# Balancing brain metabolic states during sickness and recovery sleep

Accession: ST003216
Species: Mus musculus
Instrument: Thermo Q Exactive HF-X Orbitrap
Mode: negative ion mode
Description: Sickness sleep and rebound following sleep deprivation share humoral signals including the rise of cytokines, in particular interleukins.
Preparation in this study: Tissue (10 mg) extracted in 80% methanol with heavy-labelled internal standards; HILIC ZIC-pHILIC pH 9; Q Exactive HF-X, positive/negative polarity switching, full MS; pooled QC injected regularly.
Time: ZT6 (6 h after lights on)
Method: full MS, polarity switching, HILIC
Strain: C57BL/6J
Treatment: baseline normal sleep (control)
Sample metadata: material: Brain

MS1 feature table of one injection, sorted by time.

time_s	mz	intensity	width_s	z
143	114.9360	2.6e5	10	-
144	135.9708	3.6e5	45	-
144	117.9285	1.5e5	16	-
144	111.0086	1.4e5	15	-
144	199.1338	1.3e5	27	-
146	87.0450	3.5e6	16	-
147	129.0919	2.6e6	12	-
147	83.0250	5.2e5	11	-
147	166.0563	1.8e5	8	-
147	94.9813	1.6e5	8	-
148	73.0295	2.5e6	4	-
148	150.0040	5.3e5	4	-
148	147.0675	3.1e5	9	-
148	133.0515	2.5e5	8	-
148	117.0919	2.3e5	37	-
149	91.0300	1.1e6	7	-
149	163.0623	3.5e5	7	-
150	255.2328	4.0e6	34	-
150	179.0113	1.3e6	13	-
151	150.0040	3.6e5	9	-
152	83.0250	1.4e6	7	-
152	281.2484	5.6e5	209	1
152	114.9361	5.4e5	12	-
152	269.2484	2.8e5	49	-
153	87.0450	3.7e6	11	-
153	135.9449	2.4e6	7	-
153	169.1232	1.6e5	53	-
153	293.1753	1.4e5	21	-
155	143.1076	3.3e6	11	-
155	129.0920	2.5e6	25	-
155	75.0042	1.5e6	6	-
155	154.0872	8.3e5	11	-
155	74.9973	4.6e5	6	-
155	171.1025	3.8e5	280	-
155	279.2327	1.4e5	34	-
156	75.0140	2.7e6	8	-
156	137.9404	1.1e6	10	-
157	82.0410	3.4e6	6	-
157	75.0035	1.8e6	8	-
157	81.0457	1.5e6	4	-
